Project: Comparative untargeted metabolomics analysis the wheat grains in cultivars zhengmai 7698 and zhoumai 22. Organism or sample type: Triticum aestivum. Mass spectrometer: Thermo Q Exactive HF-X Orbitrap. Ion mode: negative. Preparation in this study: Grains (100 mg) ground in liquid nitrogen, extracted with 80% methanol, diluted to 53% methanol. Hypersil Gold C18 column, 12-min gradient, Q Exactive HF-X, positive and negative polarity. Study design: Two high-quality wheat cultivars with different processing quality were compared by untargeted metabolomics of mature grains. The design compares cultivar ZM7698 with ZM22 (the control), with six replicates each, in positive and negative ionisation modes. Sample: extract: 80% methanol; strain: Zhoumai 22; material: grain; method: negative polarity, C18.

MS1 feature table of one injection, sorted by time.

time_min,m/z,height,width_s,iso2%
10.46,425.306,2.3e6,6,-
10.46,899.491,2.1e6,10,-
10.47,1105.468,1.9e6,8,-
10.47,112.982,1.7e6,3,-
10.47,423.309,1.7e6,4,-
10.48,389.306,3.0e6,5,-
10.48,718.856,1.7e6,8,-
10.48,1173.456,1.3e6,7,-
10.49,970.497,2.0e6,8,25
10.49,113.988,2.0e6,110,-
10.50,860.848,4.6e6,7,-
10.50,808.510,4.6e6,13,-
10.50,514.893,4.0e6,8,-
10.50,646.857,2.1e6,8,-
10.50,690.880,1.6e6,6,-
10.50,1038.485,1.5e6,8,-
10.50,714.844,1.4e6,6,-
10.51,541.270,2.9e6,6,-
10.51,403.307,2.8e6,5,-
10.51,876.498,1.7e6,9,-
10.52,165.040,7.6e6,7,-
10.52,851.530,2.1e6,12,-
10.53,700.493,2.2e6,12,-
10.53,636.350,1.4e6,8,-
10.54,443.247,5.6e6,5,11
10.54,563.336,1.9e6,8,-
10.54,359.153,1.3e6,4,-
10.55,325.275,6.9e6,5,-
10.55,508.341,5.2e6,7,-
10.55,893.136,2.5e6,9,-
10.55,393.262,1.9e6,5,-
10.56,758.165,1.6e6,8,-
10.57,740.568,4.1e6,6,9
10.57,925.424,3.1e6,5,23
10.57,381.174,2.3e6,7,-
10.57,993.411,2.2e6,5,-
10.57,963.626,1.9e6,12,-
10.57,479.194,1.7e6,6,-
10.58,653.474,7.3e6,4,10
10.58,789.449,5.8e6,5,14
10.58,327.254,4.0e6,5,-
10.58,411.206,3.8e6,6,-
10.58,857.436,3.5e6,5,14
10.58,1025.700,1.5e6,4,-
10.58,339.208,1.5e6,5,34
10.59,721.462,6.3e6,5,9
10.59,331.264,3.1e6,4,-
10.59,1061.398,1.9e6,5,-
10.59,615.169,1.4e6,8,-
10.60,689.173,8.3e6,8,7
10.60,757.161,5.9e6,8,-
10.60,622.189,2.8e6,7,-
10.60,497.289,1.5e6,7,-
10.60,961.123,1.5e6,9,-
10.60,917.621,1.4e6,9,-
10.60,547.182,1.3e6,6,-
10.60,1042.746,1.3e6,6,-
10.60,738.430,1.3e6,28,-
10.61,825.149,4.7e6,8,-
10.62,764.524,2.5e6,17,-
10.62,395.353,1.9e6,9,-
10.62,112.987,1.4e6,6,-
10.63,892.532,1.5e6,17,-
10.66,773.588,1.8e6,8,-
10.66,639.557,1.3e6,4,-
10.67,415.322,8.8e6,5,-
10.67,371.295,2.4e6,5,-
10.68,269.249,3.4e6,4,-
10.68,461.364,1.5e6,6,-
10.69,131.943,1.9e6,41,-
10.69,393.278,1.5e6,5,-
10.70,132.922,7.5e6,44,-
10.70,116.920,3.6e6,68,-
10.71,716.569,9.7e6,9,12
10.71,860.848,6.9e6,40,-
10.71,591.442,6.5e6,16,-
10.71,575.411,2.4e6,8,-
10.71,479.356,1.7e6,34,-
10.71,657.522,1.6e6,5,-
10.73,762.574,3.8e6,9,15
10.73,113.925,1.4e6,44,-
10.74,313.275,3.2e6,5,-
10.74,758.867,2.3e6,34,-
10.74,826.854,2.1e6,35,-
10.77,791.532,3.3e6,9,17
10.77,594.378,2.1e6,8,-
10.77,629.385,1.5e6,5,-
10.82,269.249,3.4e6,5,-
10.82,337.236,2.3e6,5,-
10.83,771.519,4.3e6,15,-
10.83,813.491,3.2e6,11,-
10.83,522.914,1.7e6,44,-
10.83,1105.468,1.7e6,16,-
10.83,696.615,1.6e6,26,-
10.83,112.982,1.6e6,5,-
10.84,744.491,3.6e6,11,-
10.84,730.503,1.8e6,21,-
10.84,738.570,1.8e6,9,-
10.84,307.264,3.9e6,5,-
10.84,819.504,3.7e6,11,-
10.84,375.251,1.4e6,5,-
10.85,671.466,3.5e6,31,13
10.85,1037.481,2.6e6,15,-
10.85,327.290,2.1e6,5,-
10.85,457.405,1.5e6,11,-
10.86,743.488,7.7e6,11,-
10.86,696.470,5.0e6,12,-
10.86,772.522,2.1e6,18,-
10.87,417.241,9.5e6,8,-
10.87,814.606,2.6e6,11,17
10.87,485.228,2.0e6,8,-
10.87,820.507,1.9e6,11,-
10.87,1063.651,1.4e6,5,30
10.88,657.889,2.8e6,42,-
10.88,411.384,1.8e6,9,-
10.88,827.582,1.7e6,9,-
10.89,769.504,1.3e6,19,-
10.90,768.600,6.8e6,12,14
10.90,248.954,1.3e6,35,-
10.91,317.951,4.7e6,61,-
10.91,996.822,2.4e6,37,-
10.91,690.879,2.0e6,37,-
10.91,630.886,1.6e6,42,-
10.92,825.576,9.3e6,10,-
10.92,782.832,1.3e6,40,-
10.93,449.364,5.3e6,6,-
10.93,698.873,1.4e6,40,-
10.94,696.651,2.4e6,21,-
10.94,698.630,2.4e6,15,-
10.95,385.939,3.9e6,59,-
10.95,397.311,1.8e6,4,-
10.95,590.902,1.6e6,43,-
10.96,942.470,4.2e6,24,-
10.96,1078.445,2.0e6,21,23
10.97,874.483,5.7e6,24,-
10.97,489.278,4.4e6,6,-
10.97,1010.458,2.9e6,22,-
10.97,283.110,2.1e6,6,-
10.97,505.426,1.9e6,11,-
10.97,318.952,1.8e6,58,-
10.97,1064.810,1.6e6,32,-
10.97,1146.433,1.5e6,24,26
11.00,308.916,1.5e6,60,-
11.00,894.842,1.4e6,37,-
11.01,840.657,4.2e6,11,17
11.01,589.901,4.0e6,43,-
11.01,374.906,3.2e6,48,-
11.01,646.857,2.5e6,42,-
11.01,725.877,2.3e6,41,-
11.01,165.055,1.5e6,5,-
11.03,886.663,1.3e6,11,-
11.05,249.964,2.9e6,84,-
11.06,347.295,4.8e6,5,-
11.06,521.914,3.9e6,44,-
11.06,928.835,3.9e6,37,-
11.06,608.526,2.2e6,9,-
11.06,454.927,1.7e6,47,-
11.06,494.911,1.6e6,44,-
11.07,1029.598,4.3e6,8,23
11.08,316.939,1.3e6,8,-
11.10,758.543,2.7e6,6,15
11.12,712.537,7.4e6,6,11
11.12,453.926,3.9e6,45,-
11.12,578.869,3.3e6,44,-
11.12,510.881,3.3e6,45,-
11.12,442.894,2.9e6,48,-
11.12,714.844,1.8e6,41,-
11.12,562.899,1.8e6,43,-
11.12,386.940,1.6e6,47,-
11.13,693.450,3.1e6,16,-
11.13,925.506,2.2e6,26,-
11.13,426.923,1.7e6,44,-
11.15,709.482,1.3e6,28,-
11.16,395.278,2.9e6,5,-
11.17,367.358,5.8e6,8,-
11.17,383.353,2.8e6,8,-
11.18,437.363,4.4e6,9,-
11.18,983.595,2.1e6,7,23
11.18,693.495,1.6e6,6,-
11.21,373.311,7.8e6,5,-
11.21,437.267,1.6e6,8,-
11.21,438.367,1.3e6,9,-
11.22,758.498,1.7e6,12,-
11.23,238.931,2.3e6,94,-
11.23,891.546,1.5e6,9,17
11.23,813.530,1.5e6,7,33
11.24,487.227,4.9e6,5,-
11.24,555.214,4.8e6,5,-
11.24,419.239,4.0e6,5,-
11.24,623.202,3.6e6,5,-
11.24,777.553,3.2e6,9,15
11.24,691.189,3.1e6,5,-
11.24,759.177,2.3e6,5,-
11.24,827.165,2.3e6,5,-
11.24,1061.824,2.2e6,4,27
11.24,895.152,1.4e6,5,-
11.28,417.337,2.9e6,5,-
11.29,729.645,1.3e6,18,-
11.30,430.928,2.8e6,15,-
11.30,634.891,1.9e6,12,-
